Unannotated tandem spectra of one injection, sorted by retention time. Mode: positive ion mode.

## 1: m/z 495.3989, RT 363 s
240.2299 4
254.2455 100
255.2495 48
256.2524 4
448.3650 4
478.3716 7
479.3711 2
492.3899 15
493.3910 17

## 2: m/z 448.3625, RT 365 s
212.2368 2
254.2463 100
255.2491 18
448.3601 16

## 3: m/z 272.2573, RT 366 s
127.1176 8
139.1046 12
165.0950 16
171.1095 8
179.1345 10
231.0837 15
254.2320 14
255.2233 14
257.1810 10
272.2544 100

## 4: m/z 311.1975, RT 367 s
85.0991 12
107.0857 11
113.1310 6
173.1267 6
257.1530 9
277.2180 7
282.2432 6
293.1836 13
300.1626 8
311.1989 100

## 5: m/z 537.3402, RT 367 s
133.0855 17
187.0270 16
233.0723 18
254.2469 30
273.2371 14
334.2052 14
493.3233 36
494.3339 24
534.3710 17
537.3374 100

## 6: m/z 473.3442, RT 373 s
227.1973 5
260.1219 4
270.1769 3
287.1608 3
377.3244 10
390.1505 3
408.1399 4
470.3443 7
471.3297 4
473.3437 100

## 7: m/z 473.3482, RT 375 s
89.0583 6
133.0876 5
227.2002 32
228.2031 7
359.1994 5
455.3209 5
455.3615 7
470.3419 7
471.3423 5
473.3436 100

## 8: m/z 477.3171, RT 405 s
89.0571 8
133.0860 7
177.1096 4
188.0957 3
221.1357 3
282.2756 3
384.2256 3
475.3043 50
475.8061 19
477.3171 100

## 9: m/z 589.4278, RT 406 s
117.0601 1
121.0643 1
221.1366 1
305.2475 1
407.1856 1
509.4002 2
586.4138 1
587.3605 2
587.4133 5
589.4270 100

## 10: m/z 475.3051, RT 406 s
89.0595 7
133.0879 15
177.1099 11
359.2907 6
373.2086 25
373.7151 8
455.3371 8
456.3375 8
473.3448 18
475.3022 100

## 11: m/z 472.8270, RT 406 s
87.0412 33
89.0582 48
127.1606 19
133.0854 71
163.0817 18
221.1322 28
373.2073 100
373.7180 31
374.2089 23
455.3443 35

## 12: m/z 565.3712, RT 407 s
115.1119 2
177.1119 4
185.1908 3
229.2156 7
273.2383 3
317.2622 3
562.3704 15
562.8662 14
563.3707 7
565.3704 100

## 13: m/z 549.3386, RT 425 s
89.0562 4
117.0880 3
133.0841 6
177.1119 3
273.2453 3
298.3408 5
367.2391 3
491.2179 3
547.3612 40
549.3386 100

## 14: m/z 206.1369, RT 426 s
188.1248 12
206.1364 100

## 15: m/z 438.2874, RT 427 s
133.0835 24
188.1017 21
191.1795 83
205.1929 51
217.1918 34
247.1728 25
329.1765 27
329.6886 21
421.3450 24
438.2844 100

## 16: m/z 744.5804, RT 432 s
176.1091 7
229.2154 10
291.2257 6
461.2791 7
547.3388 10
677.4720 11
678.4941 6
741.4547 7
742.4785 6
744.5807 100

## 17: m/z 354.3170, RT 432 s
90.0386 10
101.0434 9
113.0761 10
115.0547 10
176.1522 9
312.2750 10
313.3027 19
331.2964 67
332.3014 14
354.3175 100

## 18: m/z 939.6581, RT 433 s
191.1271 2
385.0887 1
428.3140 1
489.2943 1
497.4305 1
504.3404 1
765.5215 1
935.7083 2
937.6372 1
939.6556 100

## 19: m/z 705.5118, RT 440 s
131.0687 2
133.0828 3
228.1182 5
271.1526 2
383.2307 2
592.6859 2
599.3518 1
702.9711 2
703.4291 2
705.5106 100

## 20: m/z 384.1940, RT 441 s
161.1266 80
199.0045 80
208.1301 54
265.0559 61
282.2702 56
295.1741 100
307.2127 61
323.7037 55
381.9966 57
382.3335 57

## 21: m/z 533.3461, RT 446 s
85.0996 6
185.1865 7
215.1426 6
228.1159 8
260.8923 9
272.1982 9
339.2207 7
531.2662 14
531.3505 10
533.3453 100

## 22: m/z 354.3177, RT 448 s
117.0727 12
118.0389 7
125.1391 9
129.0699 8
147.0801 13
295.2759 8
313.2747 13
331.3045 48
332.3046 22
354.3179 100

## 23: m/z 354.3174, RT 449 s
77.0027 7
101.0383 10
117.0690 5
129.0708 5
133.0653 5
295.2840 5
313.2921 14
331.3018 52
332.3098 13
354.3176 100

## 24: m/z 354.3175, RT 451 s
99.0592 7
117.0699 7
147.0817 16
295.2813 8
313.2932 31
314.2852 8
331.3019 81
332.3047 33
333.2968 11
354.3174 100

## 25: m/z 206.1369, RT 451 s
76.0714 8
113.0583 6
123.0750 7
149.1285 12
170.1169 5
171.1161 9
188.1241 12
189.1399 11
206.1352 100

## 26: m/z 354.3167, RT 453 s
104.0544 10
117.0694 11
137.1003 15
147.0937 12
261.2273 10
264.2255 10
313.2933 33
331.3014 71
332.3036 23
354.3179 100

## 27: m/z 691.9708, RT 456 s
117.0943 49
133.0880 77
159.1340 68
177.1090 100
228.1151 49
327.7552 51
447.7637 43
650.4184 79
690.4359 49
691.9722 86

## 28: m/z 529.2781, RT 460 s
101.0542 17
192.1322 18
198.2379 13
229.2059 14
235.1758 15
352.7602 15
431.2441 15
449.3707 18
526.2943 15
529.2750 100

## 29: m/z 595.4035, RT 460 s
89.0567 100
117.0940 52
133.0893 62
221.1392 71
229.2142 40
573.7338 50
592.8717 44
592.9429 49
593.3882 65
593.4471 58

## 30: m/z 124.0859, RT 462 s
107.0599 6
115.9607 6
124.0840 100

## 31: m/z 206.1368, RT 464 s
102.0535 14
109.1092 12
148.0782 7
170.1124 10
188.1196 10
206.1337 100

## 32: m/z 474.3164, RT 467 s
89.0560 6
131.0670 5
133.0852 11
147.0988 5
176.1062 4
186.1241 4
375.1906 4
441.3758 6
463.8275 6
474.3127 100

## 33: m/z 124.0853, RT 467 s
115.9617 13
124.0857 100

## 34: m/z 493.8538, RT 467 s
117.0878 97
131.1075 89
144.1052 69
205.1375 100
234.0151 79
272.2023 76
277.2029 80
373.7106 87
415.2315 79
490.2915 71

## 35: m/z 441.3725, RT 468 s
111.1163 73
163.1407 89
177.1123 91
187.1475 73
205.1526 90
205.1908 95
217.1938 70
344.7695 53
425.3746 65
441.3660 100

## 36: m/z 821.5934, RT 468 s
141.1331 3
357.0583 3
399.2316 3
648.9193 3
664.4620 3
818.0219 3
818.5771 3
818.6360 5
819.5798 7
821.5916 100

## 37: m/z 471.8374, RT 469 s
91.0488 71
145.1195 65
160.1095 69
166.0875 83
188.0972 82
211.9362 67
287.2515 100
338.2232 67
383.7746 79
427.8533 66

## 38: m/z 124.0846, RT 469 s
96.0408 7
106.0702 4
107.0588 4
124.0851 100

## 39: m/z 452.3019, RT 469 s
97.0984 21
133.0835 32
147.0975 24
161.1056 21
205.1378 19
210.0582 21
261.1966 21
277.1983 22
441.8136 20
452.3052 100

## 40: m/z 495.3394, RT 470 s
99.1163 16
157.0984 14
171.1801 16
175.1312 24
199.1305 14
233.1825 14
252.1957 15
445.2745 14
477.4237 15
495.3356 100

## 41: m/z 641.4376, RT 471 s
117.0910 7
131.1064 5
185.1885 5
229.2112 9
312.2871 5
560.4170 5
638.9458 8
639.4561 6
639.5392 5
641.4326 100

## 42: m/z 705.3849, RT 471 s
131.1031 14
133.0826 11
147.0993 11
171.1677 12
228.1207 11
585.4185 10
625.4790 11
642.4431 10
703.7995 12
705.3821 100

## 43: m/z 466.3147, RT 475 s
89.0557 22
115.1171 17
140.9012 19
167.8867 21
301.2289 22
374.9471 11
429.2881 11
463.3039 14
464.3047 13
466.3173 100

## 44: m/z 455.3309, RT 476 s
175.1266 21
196.1103 19
231.1956 20
290.1193 27
301.2256 23
311.2137 24
369.2267 20
437.3636 25
446.2966 26
455.3328 100

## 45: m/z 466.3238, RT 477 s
241.2483 18
263.1576 25
266.2351 19
307.1522 20
347.1964 15
420.2448 17
463.2764 18
464.3123 23
464.3697 23
466.3191 100

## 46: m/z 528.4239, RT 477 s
101.0745 37
117.0758 33
149.0912 43
177.1940 33
272.1715 40
315.2923 44
511.3926 82
512.4005 100
525.8652 63
526.3621 33

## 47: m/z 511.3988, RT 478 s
103.0720 16
177.1274 23
193.1189 23
261.2187 100
262.2234 48
287.2580 16
309.2020 28
319.2736 43
509.3231 32
511.3999 22

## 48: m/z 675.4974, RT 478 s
112.0462 4
119.1011 3
129.0961 4
177.1143 5
185.1892 4
322.2321 4
403.2080 4
657.1050 4
673.4863 6
675.5058 100

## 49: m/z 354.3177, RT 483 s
113.0768 3
129.0698 3
295.2766 4
313.2899 14
314.3085 3
331.3027 49
331.3686 3
332.3056 14
349.3173 4
354.3174 100

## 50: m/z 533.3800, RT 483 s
98.9857 9
101.0937 10
303.1848 9
422.1266 12
447.2537 11
448.2761 10
475.3151 10
515.3560 13
531.3724 24
533.3824 100

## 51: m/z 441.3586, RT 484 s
127.1115 38
133.0854 27
135.1128 20
192.1936 21
386.8085 21
406.0113 21
420.2249 28
423.3575 34
425.3643 25
441.3603 100

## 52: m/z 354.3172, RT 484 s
99.0633 5
101.0423 4
156.0841 4
228.1260 4
261.2281 4
313.2906 10
331.3011 82
332.3048 19
333.2995 6
354.3172 100

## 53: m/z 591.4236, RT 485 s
195.1280 3
249.1662 3
271.1492 2
387.2365 2
482.3007 3
560.8755 3
588.4537 5
589.4138 4
589.4513 6
591.4197 100

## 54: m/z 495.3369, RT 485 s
230.0430 5
243.1753 6
267.1366 5
271.2593 6
323.8226 5
331.2380 9
395.3915 7
450.2731 8
453.2852 5
495.3384 100

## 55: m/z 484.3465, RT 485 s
81.0321 50
109.1030 39
115.1091 100
117.0906 42
133.0874 66
173.1559 82
175.1497 33
231.1904 73
289.2371 41
443.3940 40

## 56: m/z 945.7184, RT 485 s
101.0924 11
115.1099 38
173.1525 100
174.1543 26
175.1572 9
231.1936 70
289.2368 19
347.2796 17
424.8024 9
463.3745 9

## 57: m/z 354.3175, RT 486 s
99.0621 8
100.0674 4
113.0763 7
131.0855 7
313.2877 11
314.2991 8
331.3023 70
332.3002 13
349.3126 4
354.3174 100

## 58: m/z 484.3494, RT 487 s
115.1092 93
117.0883 38
173.1546 100
175.1302 22
231.1917 28
311.2120 19
329.1885 19
347.2711 35
429.2863 19
459.8348 16

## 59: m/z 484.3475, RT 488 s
81.0304 64
115.1089 100
117.0898 43
173.1496 56
176.1331 26
231.1897 42
233.1740 27
347.2761 32
382.9110 26
445.2631 38

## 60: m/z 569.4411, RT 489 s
117.0863 12
177.1265 12
193.1189 22
261.2195 100
262.2206 23
263.2214 9
319.2592 41
320.2633 16
377.3166 12
567.0494 9

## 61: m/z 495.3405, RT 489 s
81.0330 8
98.9850 11
103.0682 8
115.1083 10
165.0502 8
168.1468 8
176.8783 9
235.2123 8
414.3435 9
495.3362 100

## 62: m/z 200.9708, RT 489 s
98.9407 22
114.9483 24
135.9442 42
138.9661 27
141.9322 100
155.9730 24
156.9765 29
182.9644 27
183.9624 27
200.9709 46

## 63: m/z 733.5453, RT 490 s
309.2073 4
384.8743 4
431.2571 5
479.3201 5
587.3494 5
591.3770 4
684.0972 5
729.9844 7
731.5220 5
733.5449 100

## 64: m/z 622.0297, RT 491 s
115.0750 10
136.0793 12
177.1095 11
229.2113 17
393.9694 11
615.9541 10
619.4226 53
619.9237 40
620.4291 35
622.0283 100

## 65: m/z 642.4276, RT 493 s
123.0544 28
177.1066 32
177.1217 29
261.2182 35
314.2339 28
319.2336 28
342.2133 29
430.2468 30
632.5968 34
642.4274 100

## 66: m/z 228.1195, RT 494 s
118.9644 9
138.9477 7
211.1664 8
228.1233 100

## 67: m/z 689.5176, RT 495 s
89.0573 9
99.0787 11
101.0536 6
544.9090 8
575.9039 7
609.5516 9
621.4299 7
679.4776 6
687.4926 9
689.5163 100

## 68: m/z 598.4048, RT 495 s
89.0552 63
99.0767 71
133.0839 73
233.1767 66
291.2217 58
341.2245 62
421.2399 60
595.9094 100
596.0530 71
596.4045 66

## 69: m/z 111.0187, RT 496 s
110.0687 100
111.0208 56
111.0700 17
111.0898 44

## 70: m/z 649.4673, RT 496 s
101.0576 4
249.1718 4
261.2173 4
361.2296 4
429.2811 7
548.0067 3
619.4479 4
646.4958 9
647.9551 3
649.4673 100

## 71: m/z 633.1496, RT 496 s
182.8466 21
195.1262 21
206.1351 18
230.1387 23
335.2635 20
344.2546 17
346.2317 17
373.1003 19
630.8818 17
633.1581 100

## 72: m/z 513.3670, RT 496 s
81.0289 35
117.0930 55
173.1503 100
185.1348 25
231.2005 42
243.1663 39
347.2765 25
445.3190 26
474.4294 25
513.3593 27

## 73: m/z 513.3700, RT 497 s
115.1113 66
117.0876 64
156.1352 21
173.1519 100
231.1993 23
249.2043 20
289.2384 22
311.2115 23
429.2790 23
487.3265 31

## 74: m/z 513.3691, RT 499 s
81.0282 40
115.1100 78
117.0859 31
173.1521 100
186.1332 16
214.1527 34
231.1925 39
243.1735 25
301.2151 18
371.2327 35

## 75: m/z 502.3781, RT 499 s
99.0747 10
115.1084 36
117.0894 100
118.0997 20
173.1538 49
175.1300 31
233.1717 26
291.2244 26
349.2519 12
477.3997 17

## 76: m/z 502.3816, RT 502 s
80.9447 21
115.1085 22
117.0875 100
133.0781 23
175.1330 36
208.0324 19
233.1718 78
291.2099 27
349.2513 21
407.3090 20

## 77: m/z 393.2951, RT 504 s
107.9601 5
131.0835 12
149.0235 74
167.0301 21
169.8073 9
293.2906 16
364.0502 6
369.7942 10
377.3737 9
393.2964 100

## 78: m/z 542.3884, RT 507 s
81.0295 31
115.1079 67
117.0888 22
173.1516 100
213.2150 25
273.1606 22
289.2286 29
301.2130 26
445.3178 19
464.3950 20

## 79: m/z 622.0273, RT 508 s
117.0883 54
227.1955 35
228.1218 34
289.1873 37
290.9238 36
350.9650 34
513.9865 34
606.6113 37
619.4149 100
619.9125 59

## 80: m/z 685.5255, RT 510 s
127.1459 13
135.0766 11
251.1595 9
261.2211 100
262.2260 21
301.2483 10
309.2037 17
319.2614 37
320.2649 23
377.3064 13

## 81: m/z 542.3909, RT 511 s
81.0269 17
101.0942 19
115.1081 75
173.1520 100
174.1551 21
175.1320 18
185.1299 19
214.1550 26
231.1958 48
369.2625 17

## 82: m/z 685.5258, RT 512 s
127.1453 5
175.1127 7
175.1313 7
193.1260 6
261.2202 100
262.2261 15
309.2164 8
319.2612 63
320.2662 13
377.3059 8

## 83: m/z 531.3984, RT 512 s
99.0804 10
101.0915 14
115.1096 53
117.0882 100
173.1520 41
175.1319 91
231.1947 11
233.1728 49
291.2163 16
407.3034 10

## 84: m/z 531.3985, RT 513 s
99.1132 18
115.1089 57
117.0894 100
173.1509 32
174.1516 15
175.1308 67
177.1453 13
233.1732 41
234.1730 18
309.2218 14

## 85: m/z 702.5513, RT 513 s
115.0735 11
185.0801 10
261.2177 46
262.2170 19
319.2627 12
371.1031 10
699.4741 28
699.5427 9
699.9721 29
702.5479 100

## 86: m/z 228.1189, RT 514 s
137.9612 33
159.1115 15
168.9192 22
200.9747 5
211.1036 4
211.1718 13
228.1165 100

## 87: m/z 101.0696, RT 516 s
101.0679 100
101.0879 33

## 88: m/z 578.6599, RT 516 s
159.9767 6
218.1859 6
240.9782 5
280.9147 4
298.3425 5
331.2109 4
533.3754 4
544.9976 4
575.3983 4
578.6614 100

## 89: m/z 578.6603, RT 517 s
115.1138 6
117.0881 5
157.1183 6
239.0954 6
326.3852 8
433.1977 6
571.3409 6
576.3615 11
576.6367 6
578.6566 100

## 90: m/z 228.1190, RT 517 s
177.9507 14
186.9646 12
189.1129 10
200.9655 13
210.0876 4
226.2084 7
228.1173 100

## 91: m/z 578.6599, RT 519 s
101.0708 4
115.1088 12
159.1980 4
173.1498 5
233.1713 6
301.7414 5
314.0921 4
563.3669 6
571.4063 6
578.6571 100

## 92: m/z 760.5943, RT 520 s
115.0754 16
115.1083 23
117.0911 16
173.1495 26
184.0685 20
251.1857 17
260.1453 16
261.2190 100
757.5157 19
760.5920 98

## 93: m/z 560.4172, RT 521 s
115.0736 22
115.1109 42
117.0883 100
118.0918 15
173.1512 48
174.1533 16
175.1311 54
176.1354 14
233.1743 34
291.2195 13

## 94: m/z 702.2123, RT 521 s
223.0604 43
266.9964 31
281.0514 56
299.0614 33
355.0696 77
356.0644 45
359.0207 27
371.0989 100
429.0851 32
445.1169 81

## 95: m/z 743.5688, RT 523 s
117.0890 16
127.1451 13
177.1234 10
261.2191 100
262.2213 14
301.2532 10
319.2615 30
320.2657 12
493.3961 14
743.5672 32

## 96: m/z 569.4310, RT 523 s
115.1103 79
117.0865 23
173.1515 100
175.1307 17
231.1953 40
233.1723 21
243.1749 31
272.1917 24
429.2778 16
487.3196 14

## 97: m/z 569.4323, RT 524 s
81.0283 26
115.1101 70
117.0885 42
173.1521 100
175.1288 26
185.1305 28
214.1579 47
231.1914 43
347.2778 37
566.5637 28

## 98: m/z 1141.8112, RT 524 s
371.0918 4
389.2605 3
533.2894 3
746.8644 3
778.5245 3
786.5355 3
926.9819 3
1138.2216 3
1139.8414 3
1141.8143 100

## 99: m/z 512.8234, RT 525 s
144.9165 72
226.0998 61
227.2200 52
228.1206 44
254.2451 57
308.7371 55
318.0699 81
387.2250 100
422.7714 45
493.3716 46

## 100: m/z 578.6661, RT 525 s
173.1518 7
231.1901 5
243.1680 5
357.3423 4
359.1902 4
375.1716 5
576.4291 4
576.6354 5
576.8627 5
578.6578 100

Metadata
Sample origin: Homo sapiens
Acquired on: maXis
Preparation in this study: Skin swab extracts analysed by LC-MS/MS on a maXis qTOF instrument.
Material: skin swab extract
Project: skin swabs
